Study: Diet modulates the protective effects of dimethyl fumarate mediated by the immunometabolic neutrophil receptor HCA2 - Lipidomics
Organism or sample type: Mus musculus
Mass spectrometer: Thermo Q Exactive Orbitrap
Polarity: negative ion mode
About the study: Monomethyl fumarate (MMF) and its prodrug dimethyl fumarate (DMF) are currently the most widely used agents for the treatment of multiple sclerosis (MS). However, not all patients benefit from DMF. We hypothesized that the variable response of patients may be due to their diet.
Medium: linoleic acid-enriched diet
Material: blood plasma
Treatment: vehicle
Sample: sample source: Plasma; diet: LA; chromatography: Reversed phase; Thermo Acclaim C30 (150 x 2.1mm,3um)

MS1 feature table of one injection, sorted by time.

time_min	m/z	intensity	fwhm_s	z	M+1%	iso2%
14.30	857.650	1.2e5	9	-	-	-
14.30	976.635	1.0e5	20	1	55	-
14.30	978.650	7.3e4	23	-	-	-
14.30	966.700	6.0e4	9	-	-	-
14.30	1495.910	5.5e4	20	-	-	-
14.30	1360.558	5.2e4	20	1	107	-
14.30	1526.504	4.9e4	24	1	92	-
14.30	1034.560	3.9e4	44	-	-	-
14.30	1044.622	3.9e4	15	-	-	-
14.34	940.675	7.5e5	14	1	54	17
14.34	864.658	2.9e5	14	1	41	-
14.34	889.677	2.9e5	14	1	54	-
14.34	1225.820	2.6e5	14	1	73	31
14.34	1008.663	2.0e5	12	1	56	-
14.34	916.713	1.9e5	15	1	54	-
14.34	1179.815	1.7e5	14	1	55	-
14.34	854.675	9.1e4	22	-	-	-
14.34	934.696	7.2e4	11	1	66	-
14.34	1293.807	6.8e4	14	-	-	-
14.34	922.660	6.2e4	27	-	-	-
14.34	545.473	5.5e4	41	-	-	-
14.34	876.629	5.0e4	11	-	-	-
14.34	954.690	4.8e4	11	-	-	-
14.34	1121.868	4.7e4	11	-	-	-
14.34	812.621	4.1e4	47	-	-	-
14.39	866.631	2.8e5	20	1	54	-
14.39	716.527	1.5e5	17	1	43	-
14.39	734.500	1.1e5	82	-	-	-
14.39	792.864	8.1e4	23	-	-	-
14.39	738.891	7.8e4	23	-	-	-
14.39	315.042	7.4e4	85	-	-	-
14.39	746.590	6.5e4	26	1	51	-
14.39	578.871	6.4e4	28	-	-	-
14.39	632.926	6.2e4	23	-	-	-
14.39	860.851	5.9e4	23	-	-	-
14.39	384.936	5.9e4	28	-	-	-
14.39	802.489	5.1e4	63	-	-	-
14.39	934.621	4.1e4	14	-	-	-
14.43	675.396	8.5e5	12	1	42	-
14.43	665.367	8.1e5	12	1	46	35
14.43	588.900	3.4e5	23	1	16	-
14.43	520.912	2.8e5	26	-	-	-
14.43	848.583	2.3e5	12	1	56	-
14.43	656.888	2.0e5	28	-	-	-
14.43	724.876	1.6e5	23	-	-	-
14.43	916.571	1.5e5	12	1	49	-
14.43	602.916	1.3e5	28	-	-	-
14.43	726.629	1.3e5	15	-	-	-
14.43	325.185	1.1e5	101	-	-	-
14.43	452.924	1.1e5	28	-	-	-
14.43	670.904	1.1e5	14	-	-	-
14.43	984.559	1.0e5	14	1	62	-
14.43	534.927	1.0e5	26	-	-	-
14.43	311.203	9.6e4	17	-	-	-
14.43	378.154	9.1e4	23	-	-	-
14.43	316.949	8.3e4	23	-	-	-
14.43	1052.546	7.3e4	12	1	61	-
14.43	1120.532	5.7e4	12	3	120	-
14.43	960.711	5.6e4	15	-	-	-
14.43	459.328	5.5e4	60	-	-	-
14.43	466.940	5.2e4	20	-	-	-
14.43	806.879	4.9e4	23	-	-	-
14.43	714.847	4.7e4	26	-	-	-
14.43	646.859	4.4e4	33	-	-	-
14.43	564.939	4.0e4	36	-	-	-
14.43	928.838	3.9e4	21	-	-	-
14.49	768.639	9.5e5	18	1	49	14
14.49	792.616	4.8e5	27	1	51	14
14.49	822.567	3.1e5	15	1	49	-
14.49	680.622	2.8e5	15	1	47	-
14.49	882.631	2.2e5	18	1	61	-
14.49	890.554	1.4e5	12	1	53	-
14.49	958.543	1.4e5	15	1	43	-
14.49	702.547	1.2e5	18	1	47	-
14.49	896.640	9.1e4	15	1	52	-
14.49	339.201	8.7e4	33	-	-	-
14.49	1319.576	8.4e4	18	1	62	-
14.49	1026.531	7.9e4	15	1	59	-
14.49	311.169	7.6e4	28	-	-	-
14.49	732.595	7.6e4	21	-	-	-
14.49	829.581	6.1e4	23	-	-	-
14.49	874.652	5.3e4	15	-	-	-
14.49	1455.551	4.6e4	15	-	-	-
14.49	1162.509	4.3e4	12	-	-	-
14.49	928.587	4.0e4	15	-	-	-
14.54	984.711	8.6e5	12	1	74	25
14.54	911.652	7.4e5	18	1	51	14
14.54	796.551	5.7e5	15	1	53	-
14.54	783.641	4.5e5	18	1	50	15
14.54	836.642	4.4e5	12	1	44	44
14.54	914.659	4.3e5	12	1	43	-
14.54	979.640	4.0e5	18	1	49	18
14.54	1550.896	3.4e5	12	1	90	-
14.54	1052.698	2.9e5	12	1	63	-
14.54	1047.627	2.8e5	18	1	52	19
14.54	1470.909	2.7e5	15	1	71	38
14.54	932.526	2.6e5	15	1	41	-
14.54	1115.615	2.1e5	18	1	57	17
14.54	1183.602	1.6e5	18	1	57	19
14.54	1508.924	1.5e5	15	1	80	45
14.54	796.589	1.3e5	15	-	-	-
14.54	1188.673	1.3e5	12	-	-	-
14.54	1251.588	1.1e5	18	1	55	-
14.54	982.648	1.1e5	12	-	-	-
14.54	862.601	1.1e5	15	-	-	-
14.54	1006.694	9.3e4	12	-	-	-
14.54	1417.883	8.5e4	12	1	96	-
14.54	889.718	8.4e4	12	-	-	-
14.54	1094.519	8.1e4	15	-	-	-
14.54	807.612	7.5e4	21	-	-	-
14.54	1387.564	6.8e4	18	1	82	-
14.54	1686.873	6.2e4	12	-	-	-
14.54	668.519	6.0e4	72	-	-	-
14.54	891.694	5.7e4	20	-	-	-
14.54	758.573	5.6e4	18	-	-	-
14.54	1062.823	5.4e4	12	-	-	-
14.54	899.586	4.7e4	75	-	-	-
14.54	860.602	4.7e4	15	-	-	-
14.54	1230.490	4.1e4	12	-	-	-
14.59	864.539	2.8e5	15	1	46	-
14.59	940.570	2.2e5	12	-	-	-
14.59	814.602	2.2e5	16	1	53	-
14.59	1000.513	1.7e5	21	1	43	-
14.59	886.615	1.3e5	12	1	58	-
14.59	962.650	1.3e5	12	1	51	-
14.59	1068.500	1.1e5	12	-	-	-
14.59	784.446	9.6e4	12	-	-	-
14.59	954.606	9.4e4	15	1	61	-
14.59	1136.489	9.2e4	12	-	-	-
14.59	656.514	9.0e4	12	-	-	-
14.59	898.657	8.0e4	19	-	-	-
14.59	1022.594	7.6e4	12	-	-	-
14.59	892.458	4.0e4	44	-	-	-
14.64	894.662	6.5e5	21	1	54	-
14.64	872.582	4.1e5	12	1	56	-
14.64	1016.730	3.8e5	12	-	-	-
14.64	1008.557	1.7e5	12	-	-	-
14.64	810.461	1.3e5	12	-	-	-
14.64	1030.639	6.8e4	12	-	-	-
14.64	510.883	3.9e4	44	-	-	-
14.69	1333.588	2.7e5	39	-	-	-
14.69	1401.577	1.7e5	9	-	-	-
14.75	1197.612	5.6e5	30	1	79	-
14.75	872.641	4.0e5	38	1	51	-
14.75	1265.600	3.5e5	12	1	62	-
14.75	846.565	3.5e5	16	-	-	-
14.75	2079.278	2.8e5	20	-	-	-
14.75	1051.608	2.7e5	27	-	-	-
14.75	1143.641	2.1e5	24	1	49	-
14.75	1119.596	2.1e5	24	-	-	-
14.75	1139.579	2.1e5	17	-	-	-
14.75	1078.622	1.9e5	33	-	-	-
14.79	2483.012	1.0e6	10	1	166	-
14.79	2551.001	9.9e5	13	1	176	-
14.79	857.607	9.1e5	17	-	-	-
14.79	824.663	9.1e5	16	1	47	-
14.79	2618.985	8.9e5	10	1	158	-
14.79	1942.297	7.5e5	17	1	105	80
14.79	870.666	6.7e5	20	-	-	-
14.79	666.512	6.6e5	148	-	-	-
14.79	2686.973	6.1e5	10	1	162	-
14.79	915.635	5.5e5	20	1	55	45
14.79	2010.282	4.2e5	20	1	118	74
14.79	1007.664	4.1e5	24	1	49	-
14.79	1075.656	2.9e5	24	1	68	-
14.79	987.633	2.7e5	20	-	-	-
14.79	1660.328	2.6e5	13	1	90	94
14.79	983.620	2.5e5	24	-	-	-
14.79	1010.638	2.3e5	24	-	-	-
14.79	1796.301	2.3e5	13	1	78	92
14.79	1729.315	2.2e5	17	-	-	-
14.79	920.675	2.2e5	23	-	-	-
14.79	1821.346	2.1e5	13	-	-	-
14.79	1055.623	1.9e5	20	-	-	-
14.79	1037.679	1.7e5	20	-	-	-
14.79	936.630	1.7e5	23	-	-	-
14.79	757.596	1.7e5	13	-	-	-
14.79	808.620	1.7e5	24	-	-	-
14.79	1657.336	1.4e5	13	-	-	-
14.79	362.167	1.2e5	27	-	-	-
14.79	1960.279	1.0e5	24	-	-	-
14.84	901.703	9.4e5	17	1	65	-
14.84	742.540	9.1e5	13	1	44	-
14.84	2295.569	8.1e5	11	1	171	101
14.84	2364.559	7.0e5	11	1	47	-
14.84	874.665	7.0e5	20	1	56	-
14.84	1645.620	6.4e5	13	-	-	-
14.84	960.705	6.3e5	11	-	-	-
14.84	1646.121	5.6e5	13	-	-	-
14.84	1003.605	5.1e5	20	1	74	38
14.84	650.610	5.0e5	14	-	-	-
14.84	1679.114	4.7e5	11	-	-	-
14.84	696.615	4.4e5	14	-	-	-
14.84	293.176	4.0e5	24	-	-	-
14.84	1238.275	3.1e5	14	1	104	-
14.84	798.598	2.7e5	13	-	-	-
14.84	1756.329	2.3e5	13	-	-	-
14.84	969.689	2.2e5	20	1	66	-
14.84	704.563	2.2e5	17	-	-	-
14.84	1156.669	2.1e5	13	-	-	-
14.84	802.563	1.9e5	130	-	-	-
14.84	2635.959	1.3e5	24	-	-	-
14.84	941.639	1.1e5	17	-	-	-
14.84	909.646	1.1e5	17	-	-	-
14.84	2609.946	9.7e4	30	-	-	-
14.90	794.651	9.0e5	14	1	66	-
14.90	798.566	4.5e5	17	-	-	-
14.90	1618.876	3.3e5	17	1	99	-
14.90	942.652	2.4e5	24	1	68	-
14.90	1071.592	2.2e5	20	1	70	-
14.90	2078.278	1.7e5	31	-	-	-
14.90	958.606	1.3e5	24	-	-	-
14.90	788.619	1.2e5	31	-	-	-
14.90	1026.592	1.1e5	24	-	-	-
14.97	806.606	4.4e5	36	1	59	-
14.97	1810.293	3.7e5	11	1	66	-
14.97	840.614	3.2e5	14	-	-	-
14.97	1878.284	2.2e5	11	-	-	-
14.97	864.613	1.6e5	18	-	-	-
14.97	1946.270	1.6e5	24	-	-	-
14.97	1211.631	1.2e5	24	-	-	-
15.03	800.619	9.4e5	30	1	58	12
15.03	886.654	8.3e5	24	1	53	-
15.03	592.568	7.2e5	14	1	42	-
15.03	902.611	7.0e5	18	1	38	-
15.03	996.615	6.9e5	28	1	53	21
15.03	1644.339	6.2e5	14	1	115	-
15.03	774.602	5.2e5	18	-	-	-
15.03	1712.326	4.1e5	14	1	110	-
15.03	1647.294	3.1e5	18	1	115	72
15.03	1783.269	2.3e5	14	1	93	-
15.03	984.626	2.0e5	36	1	54	-
15.03	1038.586	1.9e5	16	-	-	-
15.03	1851.261	1.8e5	14	1	80	71
15.03	1916.282	1.7e5	19	1	127	-
15.03	655.564	1.5e5	18	-	-	-
15.03	803.566	8.5e4	135	-	-	-
15.08	1103.611	8.6e5	16	1	67	21
15.08	1279.825	8.3e5	14	1	63	31
15.08	1171.599	5.2e5	22	1	65	-
15.08	1064.602	4.5e5	31	1	47	17
15.08	1686.310	3.6e5	10	1	111	-
15.08	863.687	3.6e5	14	1	47	-
15.08	1715.284	2.6e5	18	1	94	-
15.08	1823.289	2.5e5	16	-	-	-
15.08	913.668	2.4e5	16	-	-	-
15.08	957.604	2.3e5	33	-	-	-
15.08	889.621	2.0e5	10	-	-	-
15.08	1049.640	1.9e5	16	-	-	-
15.08	875.690	1.7e5	18	-	-	-
15.08	1025.590	1.6e5	39	-	-	-
15.08	1052.612	1.6e5	19	-	-	-
15.08	1117.626	1.5e5	18	-	-	-
15.08	1919.246	1.5e5	19	-	-	-
15.08	1959.259	1.5e5	27	-	-	-
15.08	981.652	1.5e5	18	-	-	-
15.08	2027.243	1.3e5	21	-	-	-
15.08	1093.582	1.3e5	19	-	-	-
15.08	1984.272	1.2e5	21	1	147	-
15.08	1756.301	1.2e5	16	-	-	-
15.08	1890.270	1.1e5	16	1	121	-
15.08	734.499	1.1e5	70	-	-	-
15.08	1987.235	1.0e5	14	-	-	-
15.08	892.647	9.6e4	18	-	-	-
15.08	2056.232	7.1e4	18	-	-	-
15.14	848.580	6.1e5	13	1	48	-
15.14	680.620	5.2e5	16	1	34	-
15.14	1618.329	4.0e5	16	1	117	-
15.14	1239.584	3.5e5	18	1	44	-
15.14	944.667	3.5e5	10	-	-	-
15.14	916.568	2.4e5	10	-	-	-
15.14	1307.571	2.2e5	21	1	56	-
15.14	726.627	2.2e5	13	1	67	-
15.14	1375.561	1.6e5	21	1	65	-
15.14	1185.614	1.1e5	18	-	-	-
15.14	1253.600	9.8e4	18	-	-	-
15.14	1321.585	8.1e4	18	-	-	-
15.14	1161.569	7.0e4	24	-	-	-
15.20	1641.335	6.0e5	9	1	118	70
15.20	1709.321	4.0e5	9	1	107	57
15.20	1667.352	3.9e5	9	1	83	-
15.20	1777.309	3.7e5	9	1	113	61
15.20	912.633	3.4e5	15	-	-	-
15.20	896.683	3.3e5	15	1	59	-
15.20	804.577	3.2e5	30	1	49	-
15.20	1671.318	2.9e5	12	1	52	-
15.20	1845.297	2.6e5	9	1	108	66
15.20	734.632	2.6e5	9	-	-	-
15.20	976.583	2.5e5	12	-	-	-
15.20	908.596	2.5e5	18	-	-	-
15.20	1913.284	2.2e5	12	1	65	-
15.20	1803.323	2.0e5	12	-	-	-
15.20	808.747	2.0e5	12	-	-	-
15.20	1982.276	1.8e5	9	-	-	-
15.20	1875.278	1.6e5	12	-	-	-
15.20	814.679	1.5e5	12	-	-	-
15.20	1045.576	1.1e5	16	-	-	-
15.20	1112.557	9.9e4	14	1	86	-
15.20	826.562	7.5e4	75	-	-	-
15.25	936.612	7.1e5	12	1	59	68
15.25	936.675	6.8e5	18	1	64	24
15.25	1664.347	6.6e5	12	-	-	-
15.25	1058.636	5.5e5	12	1	50	-
15.25	772.588	4.8e5	17	1	42	-
15.25	1734.342	4.3e5	12	1	77	41
15.25	883.693	4.3e5	14	1	64	-
15.25	972.571	4.2e5	12	-	-	-
15.25	707.596	3.4e5	12	-	-	-
15.25	646.615	3.3e5	12	1	62	-
15.25	931.702	2.9e5	12	1	75	-
15.25	1126.624	2.8e5	12	-	-	-
15.25	654.605	2.6e5	11	1	31	-
15.25	855.763	2.6e5	12	-	-	-
15.25	1004.663	2.2e5	14	1	69	-
15.25	680.577	2.1e5	14	-	-	-
15.25	1806.287	1.9e5	12	1	93	-
15.25	954.597	1.8e5	8	-	-	-
15.25	980.621	1.7e5	12	-	-	-
15.25	1739.305	1.6e5	12	1	84	-
15.25	855.608	1.5e5	12	-	-	-
15.25	967.689	1.3e5	8	-	-	-
15.25	886.700	1.2e5	16	-	-	-
15.25	1943.266	9.4e4	12	-	-	-
15.25	904.664	9.4e4	22	-	-	-
15.25	1022.585	9.0e4	8	-	-	-
15.25	858.616	8.8e4	17	-	-	-
15.25	1443.546	8.2e4	18	-	-	-
15.29	1239.831	3.6e5	11	1	77	30
15.29	1132.590	2.3e5	27	1	56	26
15.29	1200.577	1.7e5	27	1	75	-
15.29	1268.562	1.6e5	24	1	49	-
15.29	1194.829	1.4e5	11	-	-	-
15.29	951.681	6.2e4	14	-	-	-
15.33	776.562	1.6e5	8	-	-	-
15.33	824.665	1.1e5	11	-	-	-
15.33	920.676	8.3e4	17	1	68	-
15.33	994.730	8.1e4	11	-	-	-
15.33	1336.551	7.7e4	24	-	-	-
15.38	1496.922	6.2e5	17	1	88	-
15.38	826.677	6.7e4	14	-	-	-
15.38	1096.531	4.9e4	11	-	-	-
15.38	1214.599	4.4e4	20	-	-	-
15.38	901.601	4.4e4	48	-	-	-
15.42	964.634	9.0e5	14	1	51	18
15.42	1076.837	6.5e5	11	1	65	32
15.42	842.675	4.5e5	14	1	47	-
15.42	664.590	4.5e5	11	1	48	-
15.42	1032.622	3.1e5	11	1	51	-
15.42	1484.919	2.9e5	14	-	-	-
15.42	618.584	2.9e5	11	-	-	-
15.42	824.581	2.8e5	14	1	55	-
15.42	910.598	2.5e5	11	-	-	-
15.42	912.595	2.3e5	11	-	-	-
15.42	882.579	2.2e5	12	-	-	-
15.42	946.555	2.1e5	11	-	-	-
15.42	950.566	2.0e5	12	-	-	-
15.42	968.713	1.7e5	12	-	-	-
15.42	1100.609	1.5e5	12	1	68	-
15.42	905.683	1.4e5	12	-	-	-
15.42	892.567	1.2e5	14	-	-	-
15.42	1486.926	1.1e5	11	-	-	-
15.42	960.557	1.0e5	14	1	68	-
15.42	1086.544	8.5e4	12	1	56	-
15.42	886.617	8.1e4	12	-	-	-
15.42	1028.544	5.3e4	14	-	-	-
15.47	910.658	4.9e5	16	1	58	-
15.47	750.547	1.9e5	12	1	54	-
15.47	620.600	1.7e5	14	1	39	-
15.47	978.646	1.2e5	14	1	77	-
15.47	662.611	1.2e5	13	-	-	-
15.47	866.630	1.2e5	14	1	64	-
15.47	852.653	1.1e5	13	-	-	-
15.47	943.644	1.1e5	19	-	-	-
15.47	984.556	7.6e4	14	-	-	-
15.47	880.691	6.8e4	16	1	52	-
15.47	1003.609	6.3e4	11	-	-	-
15.47	898.584	6.3e4	75	-	-	-
15.47	768.593	6.2e4	17	-	-	-
15.47	1046.634	5.8e4	16	-	-	-
15.47	1052.544	5.0e4	13	-	-	-
15.52	1130.631	3.4e5	17	1	74	-
15.52	840.615	3.1e5	17	1	49	-
15.52	894.662	2.3e5	22	1	56	-
15.52	904.713	9.5e4	13	-	-	-
15.52	1187.585	7.4e4	17	1	62	52
15.52	962.649	4.6e4	13	-	-	-
15.52	890.631	4.5e4	16	-	-	-
15.52	668.518	4.3e4	34	-	-	-
15.52	669.626	4.1e4	14	-	-	-
15.52	1011.643	4.1e4	16	-	-	-
15.52	1325.569	4.0e4	12	-	-	-
15.52	1145.656	3.9e4	32	-	-	-
15.57	927.678	6.9e5	17	1	70	27
15.57	995.666	4.7e5	17	1	43	-
15.57	799.668	4.0e5	17	1	58	17
15.57	1063.653	3.2e5	19	1	44	13
15.57	1265.601	2.6e5	17	-	-	-
15.57	814.600	2.6e5	14	1	48	-
15.57	1199.627	2.1e5	14	-	-	-
15.57	1333.590	2.1e5	19	1	68	70
